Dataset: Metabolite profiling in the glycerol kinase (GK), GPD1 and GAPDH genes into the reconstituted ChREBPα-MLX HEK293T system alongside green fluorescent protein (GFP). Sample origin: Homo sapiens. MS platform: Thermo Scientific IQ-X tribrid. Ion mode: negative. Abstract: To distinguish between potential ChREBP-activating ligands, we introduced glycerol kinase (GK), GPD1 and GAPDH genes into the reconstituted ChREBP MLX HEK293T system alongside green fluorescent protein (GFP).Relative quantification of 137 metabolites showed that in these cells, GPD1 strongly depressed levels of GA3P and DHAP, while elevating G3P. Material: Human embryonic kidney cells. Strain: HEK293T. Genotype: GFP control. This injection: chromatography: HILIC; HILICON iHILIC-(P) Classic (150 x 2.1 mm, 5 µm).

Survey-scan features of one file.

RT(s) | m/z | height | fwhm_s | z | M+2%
95 | 149.108 | 4.0e4 | 6 | - | -
96 | 255.087 | 2.2e5 | 19 | 1 | -
96 | 714.508 | 2.0e5 | 6 | - | -
96 | 118.904 | 2.0e5 | 4 | - | -
96 | 764.523 | 2.0e5 | 7 | 1 | -
96 | 201.149 | 1.8e5 | 6 | - | -
96 | 722.513 | 1.8e5 | 7 | 1 | -
96 | 742.538 | 1.4e5 | 7 | - | -
96 | 205.108 | 1.3e5 | 6 | - | -
96 | 229.072 | 1.3e5 | 12 | - | -
96 | 269.103 | 1.3e5 | 16 | 1 | -
96 | 583.256 | 1.3e5 | 6 | - | -
96 | 261.134 | 1.2e5 | 15 | - | -
96 | 301.129 | 1.1e5 | 18 | - | -
96 | 315.145 | 1.1e5 | 27 | - | -
96 | 218.049 | 1.0e5 | 7 | - | -
96 | 167.108 | 1.0e5 | 13 | - | -
96 | 269.139 | 9.2e4 | 13 | - | -
96 | 211.061 | 9.1e4 | 12 | - | -
96 | 716.522 | 9.1e4 | 6 | - | -
96 | 271.155 | 8.7e4 | 13 | - | -
96 | 142.087 | 8.5e4 | 6 | - | -
96 | 738.507 | 8.3e4 | 6 | - | -
96 | 287.150 | 8.0e4 | 21 | - | -
96 | 359.171 | 8.0e4 | 7 | - | -
96 | 186.077 | 7.7e4 | 7 | - | -
96 | 195.103 | 7.1e4 | 19 | - | -
96 | 165.041 | 6.9e4 | 7 | - | -
96 | 197.118 | 6.2e4 | 10 | - | -
96 | 285.098 | 6.0e4 | 18 | - | -
96 | 209.082 | 5.8e4 | 12 | - | -
96 | 181.123 | 5.7e4 | 7 | - | -
96 | 168.996 | 5.4e4 | 6 | - | -
96 | 137.940 | 5.3e4 | 86 | - | -
96 | 395.257 | 5.2e4 | 7 | - | -
96 | 790.537 | 5.1e4 | 6 | - | -
96 | 174.059 | 5.0e4 | 9 | - | -
96 | 195.066 | 5.0e4 | 13 | - | -
96 | 343.212 | 4.9e4 | 13 | - | -
96 | 212.075 | 4.7e4 | 7 | - | -
96 | 299.223 | 4.7e4 | 9 | - | -
96 | 243.171 | 4.5e4 | 6 | - | -
96 | 223.028 | 4.5e4 | 10 | - | -
96 | 767.542 | 4.3e4 | 6 | - | -
96 | 235.082 | 4.3e4 | 4 | - | -
96 | 135.895 | 4.1e4 | 12 | - | -
96 | 300.192 | 3.9e4 | 12 | - | -
96 | 237.077 | 3.8e4 | 18 | - | -
96 | 347.171 | 3.8e4 | 9 | - | -
96 | 325.129 | 3.8e4 | 18 | - | -
96 | 277.166 | 3.6e4 | 6 | - | -
96 | 329.197 | 3.6e4 | 6 | - | -
96 | 217.144 | 3.6e4 | 13 | - | -
96 | 99.081 | 3.5e4 | 22 | - | -
96 | 343.176 | 3.3e4 | 27 | - | -
96 | 774.544 | 3.2e4 | 16 | - | -
96 | 251.092 | 3.2e4 | 18 | - | -
96 | 315.108 | 2.9e4 | 21 | - | -
96 | 355.140 | 2.4e4 | 13 | - | -
96 | 305.124 | 2.3e4 | 30 | - | -
98 | 239.092 | 2.0e5 | 9 | 1 | -
98 | 167.071 | 2.0e5 | 19 | 1 | -
98 | 243.087 | 1.9e5 | 27 | 1 | -
98 | 96.970 | 1.9e5 | 34 | - | -
98 | 155.108 | 1.7e5 | 10 | - | -
98 | 297.170 | 1.6e5 | 6 | - | -
98 | 137.024 | 1.5e5 | 6 | - | -
98 | 135.945 | 1.5e5 | 88 | - | -
98 | 621.303 | 1.4e5 | 6 | - | -
98 | 275.113 | 1.3e5 | 18 | - | -
98 | 225.113 | 1.3e5 | 21 | - | -
98 | 233.103 | 1.3e5 | 10 | - | -
98 | 287.114 | 1.2e5 | 21 | - | -
98 | 85.029 | 1.1e5 | 9 | - | -
98 | 237.124 | 1.0e5 | 46 | - | -
98 | 299.150 | 1.0e5 | 18 | - | -
98 | 241.072 | 1.0e5 | 9 | - | -
98 | 181.087 | 9.8e4 | 10 | - | -
98 | 225.077 | 9.2e4 | 15 | - | -
98 | 137.097 | 8.8e4 | 12 | - | -
98 | 203.056 | 8.6e4 | 6 | - | -
98 | 303.145 | 8.6e4 | 16 | - | -
98 | 496.268 | 8.4e4 | 6 | - | -
98 | 261.098 | 8.3e4 | 13 | - | -
98 | 205.160 | 8.0e4 | 9 | - | -
98 | 136.892 | 7.7e4 | 13 | - | -
98 | 331.176 | 6.5e4 | 13 | - | -
98 | 91.022 | 6.4e4 | 9 | - | -
98 | 155.035 | 6.4e4 | 9 | - | -
98 | 317.160 | 5.9e4 | 25 | - | -
98 | 203.129 | 5.8e4 | 18 | - | -
98 | 235.170 | 5.5e4 | 10 | - | -
98 | 297.098 | 5.3e4 | 15 | - | -
98 | 289.166 | 4.9e4 | 10 | - | -
98 | 281.248 | 4.6e4 | 9 | - | -
98 | 341.160 | 4.4e4 | 21 | - | -
98 | 301.202 | 4.4e4 | 18 | - | -
98 | 271.082 | 4.2e4 | 13 | - | -
98 | 102.020 | 4.1e4 | 9 | - | -
98 | 431.228 | 4.1e4 | 6 | - | -
